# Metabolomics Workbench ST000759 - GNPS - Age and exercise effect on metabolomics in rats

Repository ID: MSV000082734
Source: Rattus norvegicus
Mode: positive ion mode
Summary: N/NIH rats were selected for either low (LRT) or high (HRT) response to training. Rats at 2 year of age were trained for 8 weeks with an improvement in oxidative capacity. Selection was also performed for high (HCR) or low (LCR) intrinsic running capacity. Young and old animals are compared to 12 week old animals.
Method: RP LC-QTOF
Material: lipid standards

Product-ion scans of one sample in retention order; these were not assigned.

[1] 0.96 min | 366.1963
{"peaks": [[366.200, 20], [349.275, 9], [349.197, 6], [324.190, 7], [306.026, 2], [282.187, 5], [279.093, 100], [265.125, 5], [244.978, 4], [201.043, 11], [181.068, 2], [88.113, 33], [88.078, 2]]}

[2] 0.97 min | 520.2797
{"peaks": [[520.279, 100], [485.145, 5], [314.922, 4], [265.162, 3], [257.962, 1], [256.965, 4], [230.256, 5], [177.110, 3], [133.085, 3], [102.128, 1], [88.115, 36], [88.081, 3]]}

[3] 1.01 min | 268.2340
{"peaks": [[268.235, 100], [251.207, 5], [251.185, 83], [250.182, 5], [226.159, 6], [226.149, 11], [226.122, 12], [226.079, 5], [209.168, 44], [207.912, 8], [195.099, 6], [191.153, 10], [185.166, 21], [184.118, 7], [184.070, 8], [175.135, 6], [167.156, 20], [152.105, 29], [150.092, 7], [149.022, 19], [143.157, 37], [142.083, 5], [127.086, 16], [126.093, 5], [125.110, 16], [117.092, 8], [98.984, 14], [84.081, 18]]}

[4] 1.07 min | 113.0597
{"peaks": [[85.077, 88], [71.014, 100], [69.053, 59], [53.006, 17]]}

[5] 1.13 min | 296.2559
{"peaks": [[296.256, 45], [279.159, 29], [254.156, 2], [205.086, 18], [184.022, 3], [166.010, 3], [149.023, 100], [121.029, 6], [57.073, 3]]}

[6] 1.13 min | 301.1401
{"peaks": [[301.141, 100], [241.039, 13], [241.005, 4], [240.993, 2], [240.984, 7], [214.154, 5], [214.103, 2], [188.993, 3], [181.047, 2], [181.018, 4], [180.978, 68], [180.896, 2]]}

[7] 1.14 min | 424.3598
{"peaks": [[424.354, 86], [407.333, 47], [407.232, 2], [325.290, 18], [325.276, 7], [274.270, 3], [239.150, 100], [177.105, 6], [133.085, 23], [100.116, 2], [98.099, 6], [89.064, 5]]}

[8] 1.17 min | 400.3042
{"peaks": [[400.301, 98], [383.276, 44], [339.974, 27], [300.160, 3], [271.151, 41], [209.116, 6], [165.090, 13], [133.083, 6], [127.089, 2], [121.065, 10], [102.124, 4], [88.113, 100], [88.075, 3], [57.069, 2]]}

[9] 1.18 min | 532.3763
{"peaks": [[515.356, 100], [452.389, 42], [435.374, 46], [403.254, 10], [165.093, 28], [133.083, 34], [121.065, 8], [57.072, 4]]}

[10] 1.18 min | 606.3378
{"peaks": [[606.341, 100], [526.436, 15], [88.112, 16]]}

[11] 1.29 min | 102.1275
{"peaks": [[102.129, 100], [60.084, 29], [60.048, 42], [58.067, 2]]}

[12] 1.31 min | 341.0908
{"peaks": [[341.093, 100], [296.992, 3], [296.958, 1], [281.045, 14], [236.944, 7], [229.037, 12], [219.053, 2], [215.023, 9], [166.079, 1], [165.068, 4], [152.066, 10], [98.982, 4]]}

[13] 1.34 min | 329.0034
{"peaks": [[268.925, 2], [252.997, 34], [250.998, 22], [247.000, 5], [176.993, 16], [174.995, 45], [162.929, 3], [100.113, 2], [98.986, 100], [80.979, 3]]}

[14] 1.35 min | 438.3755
{"peaks": [[438.376, 100], [421.375, 4], [421.352, 58], [421.305, 6], [421.199, 4], [403.336, 2], [403.311, 5], [378.208, 4], [339.199, 8], [317.965, 3], [259.973, 4], [257.970, 9], [256.964, 7], [239.151, 65], [227.202, 10], [224.147, 4], [177.113, 5], [157.088, 3], [133.085, 14], [121.095, 2], [100.109, 7], [89.063, 10], [88.114, 8]]}

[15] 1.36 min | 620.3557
{"peaks": [[620.354, 100], [603.399, 6], [567.311, 3], [560.237, 3], [540.453, 1], [540.442, 4], [533.362, 1], [523.416, 3], [133.084, 1], [132.139, 1], [88.114, 13], [59.064, 1]]}

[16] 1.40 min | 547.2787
{"peaks": [[547.278, 100], [530.375, 30], [530.270, 1], [530.247, 2], [487.201, 1], [487.008, 1], [486.980, 1], [486.938, 5], [427.023, 2], [426.951, 3], [425.187, 2], [404.230, 2], [383.137, 7], [366.895, 1], [338.978, 2], [292.241, 1], [291.225, 2], [271.148, 1], [248.213, 1], [247.210, 2], [229.092, 1], [177.113, 1], [135.087, 2], [122.069, 2], [119.086, 2], [89.058, 2], [88.118, 1], [59.064, 17]]}

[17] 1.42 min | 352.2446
{"peaks": [[350.240, 14], [350.218, 28], [335.280, 100], [317.239, 20], [306.232, 37], [279.094, 62], [278.212, 19], [274.945, 54], [269.161, 24], [264.072, 24], [252.150, 30], [250.153, 24], [236.166, 17], [234.179, 17], [234.148, 11], [222.147, 81], [207.159, 84], [206.161, 27], [194.116, 10], [193.144, 39], [192.139, 21], [178.122, 25], [164.105, 62], [136.069, 43], [94.029, 16], [88.114, 24], [84.085, 10], [81.021, 17]]}

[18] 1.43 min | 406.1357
{"peaks": [[406.141, 9], [389.109, 67], [371.097, 16], [355.071, 19], [345.944, 3], [297.083, 54], [285.955, 3], [281.052, 84], [267.001, 5], [265.016, 10], [257.929, 2], [225.042, 2], [223.064, 100], [209.006, 2], [207.031, 92], [191.002, 10], [167.054, 8], [149.045, 39], [133.013, 4], [100.114, 3]]}

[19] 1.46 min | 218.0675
{"peaks": [[201.122, 13], [158.021, 62], [158.008, 22], [157.976, 45], [137.097, 5], [116.954, 14], [114.969, 10], [101.059, 18], [98.975, 100], [95.090, 4], [54.987, 7]]}

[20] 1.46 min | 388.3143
{"peaks": [[371.317, 100], [371.205, 17], [328.076, 21], [269.249, 34], [259.189, 6], [241.173, 12], [240.994, 12], [215.139, 11], [180.981, 3], [147.067, 32], [129.060, 11], [129.053, 11], [111.047, 12], [101.060, 14], [88.118, 4], [88.109, 4], [59.063, 52]]}

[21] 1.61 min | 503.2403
{"peaks": [[503.239, 100], [486.351, 7], [443.139, 2], [442.884, 6], [420.971, 26], [406.357, 3], [398.916, 3], [383.180, 6], [383.148, 3], [382.924, 3], [380.865, 2], [369.174, 3], [363.183, 2], [354.994, 2], [338.967, 16], [323.220, 4], [294.902, 3], [293.109, 4], [263.129, 3], [262.915, 2], [249.101, 8], [234.956, 2], [133.063, 3], [128.954, 1], [119.087, 24], [119.054, 4], [111.043, 3], [105.072, 21]]}

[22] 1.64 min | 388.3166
{"peaks": [[388.317, 100], [371.318, 18], [371.231, 8], [328.082, 6], [325.977, 2], [259.188, 5], [241.179, 5], [177.110, 1], [173.125, 2], [147.067, 3], [129.055, 9], [111.045, 3], [102.129, 1], [101.063, 1], [88.114, 3], [59.064, 58]]}

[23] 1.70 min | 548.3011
{"peaks": [[548.303, 100], [531.370, 5], [531.340, 3], [513.353, 8], [503.268, 4], [503.238, 32], [492.275, 4], [401.204, 3], [397.170, 4], [383.177, 1], [313.242, 4], [313.222, 1], [273.169, 2], [249.124, 7], [249.106, 4], [201.109, 2], [162.955, 1], [119.084, 9]]}

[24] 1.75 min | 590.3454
{"peaks": [[590.348, 100], [573.406, 4], [573.187, 1], [539.058, 2], [532.335, 10], [532.302, 1], [530.194, 3], [530.173, 2], [510.460, 1], [510.431, 8], [503.235, 2], [493.432, 1], [493.405, 3], [477.058, 4], [473.259, 2], [473.233, 1], [469.960, 1], [465.056, 1], [417.007, 1], [402.965, 1], [400.985, 1], [400.970, 1], [388.973, 1], [369.157, 1], [327.284, 1], [146.981, 1], [135.061, 2], [88.113, 25]]}

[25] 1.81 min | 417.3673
{"peaks": [[417.368, 62], [400.349, 4], [400.268, 5], [399.326, 3], [399.128, 3], [357.145, 3], [357.056, 3], [335.126, 11], [296.996, 4], [296.971, 3], [269.132, 2], [252.970, 3], [234.955, 2], [208.961, 2], [148.898, 3], [89.116, 4], [88.114, 100], [88.078, 6], [59.062, 2]]}

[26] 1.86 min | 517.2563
{"peaks": [[517.263, 100], [482.083, 23], [466.059, 14], [466.037, 13], [458.317, 2], [458.291, 38], [457.294, 9], [456.940, 11], [414.273, 2], [404.027, 2], [397.163, 13], [394.895, 3], [388.012, 4], [383.201, 3], [342.986, 3], [328.294, 4], [263.124, 4], [198.082, 3], [161.020, 4], [136.063, 4], [135.060, 4], [133.066, 8], [131.006, 3], [119.086, 35], [105.069, 3], [104.112, 5], [104.105, 2], [59.071, 2]]}

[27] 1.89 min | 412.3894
{"peaks": [[412.389, 100], [354.200, 4], [336.322, 2], [325.284, 5], [324.340, 2], [143.140, 1], [100.113, 49], [95.087, 4], [88.114, 4], [83.088, 11], [59.063, 34]]}

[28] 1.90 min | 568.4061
{"peaks": [[568.407, 13], [510.354, 100], [492.343, 7], [184.073, 13], [104.108, 3]]}

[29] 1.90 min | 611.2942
{"peaks": [[611.295, 100], [579.289, 2], [551.299, 3], [549.304, 21], [532.350, 3], [512.360, 5], [511.366, 5], [510.354, 45], [497.759, 4], [493.286, 5], [492.339, 7], [492.253, 1], [473.262, 2], [445.205, 4], [356.069, 3], [355.069, 2], [221.091, 1], [184.073, 5], [162.947, 1], [104.108, 9]]}

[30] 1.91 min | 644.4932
{"peaks": [[644.492, 100], [627.483, 1], [627.457, 2], [609.438, 1], [608.319, 5], [606.270, 1], [591.305, 1], [584.276, 16], [548.300, 2], [532.346, 2], [532.326, 3], [511.361, 2], [503.177, 1], [492.284, 1], [473.262, 4], [459.281, 18], [415.250, 2], [327.202, 2], [309.191, 1], [221.139, 2], [177.112, 2], [133.086, 3], [104.109, 1], [89.059, 2]]}

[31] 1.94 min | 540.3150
{"peaks": [[540.317, 100], [523.431, 3], [489.232, 11], [473.262, 5], [400.979, 7], [372.962, 9], [327.294, 4], [262.084, 2], [223.057, 4], [146.974, 6], [104.109, 17]]}

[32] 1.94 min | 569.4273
{"peaks": [[511.358, 100], [510.351, 13], [493.348, 6], [185.075, 3], [184.072, 11]]}

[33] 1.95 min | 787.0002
{"peaks": [[787.007, 23], [532.336, 100], [473.261, 27]]}

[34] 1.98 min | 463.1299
{"peaks": [[463.128, 20], [446.119, 9], [445.113, 10], [430.084, 8], [429.099, 4], [380.958, 2], [371.101, 39], [355.073, 29], [342.976, 2], [342.015, 5], [341.016, 8], [297.082, 39], [281.051, 100], [266.997, 15], [265.018, 8], [250.972, 3], [248.990, 3], [223.063, 70], [207.032, 44], [191.000, 5], [167.055, 6], [149.044, 11], [73.047, 3]]}

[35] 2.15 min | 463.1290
{"peaks": [[463.126, 36], [446.119, 8], [445.117, 8], [429.088, 12], [403.049, 5], [402.953, 10], [402.873, 8], [380.960, 10], [371.104, 19], [371.085, 9], [358.888, 9], [355.072, 41], [342.962, 8], [342.909, 12], [342.008, 6], [341.013, 15], [338.894, 5], [324.863, 11], [320.874, 4], [298.979, 6], [298.948, 8], [297.083, 48], [281.051, 100], [267.000, 21], [265.021, 13], [223.063, 76], [208.044, 8], [207.033, 41]]}

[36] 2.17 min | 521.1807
{"peaks": [[521.182, 100], [460.901, 20], [460.856, 15], [458.921, 20], [416.870, 5], [400.971, 19], [400.940, 33], [388.876, 12], [382.795, 14], [356.959, 4], [354.936, 9], [313.906, 8], [313.015, 12], [312.906, 33], [59.062, 24]]}

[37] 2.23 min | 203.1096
{"peaks": [[186.117, 10], [162.006, 17], [161.965, 9], [161.091, 5], [161.058, 6], [143.084, 3], [143.055, 89], [143.020, 8], [129.072, 3], [119.015, 8], [102.132, 4], [102.093, 29], [101.954, 7], [101.011, 98], [82.998, 100]]}

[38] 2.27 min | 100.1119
{"peaks": [[100.114, 91], [83.087, 80], [55.058, 100], [53.042, 4]]}

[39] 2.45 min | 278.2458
{"peaks": [[278.246, 58], [261.247, 5], [260.152, 2], [243.125, 6], [218.092, 2], [218.072, 23], [218.033, 11], [159.032, 5], [158.051, 3], [158.013, 100], [157.976, 5], [157.953, 3], [157.016, 7], [116.950, 4], [107.072, 2], [100.109, 3], [98.976, 49], [54.991, 2]]}

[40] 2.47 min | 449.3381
{"peaks": [[350.349, 25], [306.075, 5], [284.910, 13], [139.007, 9], [88.112, 15], [59.064, 100]]}

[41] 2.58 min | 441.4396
{"peaks": [[441.442, 100], [424.425, 2], [424.387, 3], [383.312, 6], [381.279, 2], [381.235, 2], [381.174, 2], [381.152, 2], [380.958, 2], [354.201, 5], [342.282, 3], [309.167, 2], [172.937, 2], [102.131, 2], [100.111, 3], [88.113, 68], [88.072, 2], [59.062, 1]]}

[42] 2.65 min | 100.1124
{"peaks": [[100.115, 82], [83.088, 72], [55.058, 100], [53.043, 4]]}

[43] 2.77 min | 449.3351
{"peaks": [[449.338, 100], [431.361, 4], [431.255, 3], [414.306, 2], [405.020, 5], [389.244, 2], [389.034, 3], [388.990, 7], [388.962, 2], [388.940, 2], [387.087, 3], [372.104, 5], [366.188, 2], [366.163, 2], [350.339, 2], [326.969, 4], [306.165, 2], [284.953, 11], [238.952, 3], [224.888, 2], [222.975, 3], [222.942, 3], [197.002, 2], [149.022, 2], [100.112, 2], [88.120, 2], [88.111, 2], [59.063, 49]]}

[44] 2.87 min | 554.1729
{"peaks": [[554.176, 27], [537.147, 9], [519.140, 5], [445.118, 3], [429.088, 2], [371.102, 100], [355.070, 76], [341.019, 4], [297.083, 6], [281.051, 23], [266.999, 22], [223.064, 25], [207.031, 12], [73.049, 2]]}

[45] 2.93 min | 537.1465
{"peaks": [[519.137, 16], [518.886, 3], [492.992, 3], [477.047, 6], [476.883, 3], [433.004, 3], [432.986, 3], [432.910, 3], [429.102, 4], [416.946, 3], [405.023, 3], [372.952, 4], [372.933, 4], [371.102, 100], [355.071, 93], [355.039, 4], [297.083, 11], [282.055, 8], [281.064, 2], [281.049, 16], [266.996, 36], [223.060, 18], [214.949, 2], [207.030, 7], [73.052, 4]]}

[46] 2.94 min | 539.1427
{"peaks": [[478.941, 14], [478.861, 14], [478.823, 10], [476.962, 10], [476.905, 24], [476.856, 7], [476.820, 18], [418.914, 13], [374.840, 15], [373.098, 100], [372.879, 9], [371.103, 65], [357.080, 23], [357.062, 50], [356.951, 9], [356.074, 27], [355.057, 18], [354.848, 12], [312.915, 8], [283.053, 13], [282.052, 18], [268.990, 18], [268.002, 13], [267.005, 35], [223.064, 16], [207.038, 13], [154.124, 8], [135.062, 13]]}

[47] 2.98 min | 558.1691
{"peaks": [[558.171, 83], [541.142, 24], [523.138, 14], [449.117, 8], [375.098, 92], [374.100, 54], [373.099, 100], [372.099, 17], [371.101, 12], [359.068, 72], [358.068, 33], [357.069, 79], [356.068, 12], [299.086, 7], [285.051, 18], [284.050, 10], [283.050, 27], [281.050, 9], [270.992, 11], [268.997, 27], [268.000, 10], [227.059, 6], [226.062, 7], [225.061, 31], [224.064, 11], [223.062, 15], [209.032, 14], [207.034, 8]]}

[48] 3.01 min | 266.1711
{"peaks": [[249.195, 47], [231.108, 60], [224.143, 59], [183.077, 27], [182.127, 27], [182.100, 100], [146.026, 36], [140.041, 12], [123.086, 22], [103.993, 20], [101.062, 10]]}

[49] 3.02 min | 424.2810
{"peaks": [[424.280, 100], [422.261, 5], [407.336, 15], [364.088, 6], [325.293, 3], [266.151, 11], [239.150, 50], [237.146, 34], [222.123, 16], [208.115, 4], [195.118, 2], [177.111, 6], [133.089, 11], [89.064, 2], [89.057, 3]]}

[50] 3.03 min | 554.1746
{"peaks": [[554.175, 27], [537.147, 9], [519.135, 5], [445.120, 2], [429.087, 2], [371.101, 100], [355.069, 74], [341.018, 3], [297.082, 5], [281.051, 23], [266.998, 23], [223.062, 29], [207.032, 13], [73.048, 2]]}

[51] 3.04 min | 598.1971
{"peaks": [[598.194, 100], [538.128, 5], [509.988, 15], [477.848, 44], [341.023, 12], [207.027, 6], [100.116, 5], [88.116, 15], [59.066, 26]]}
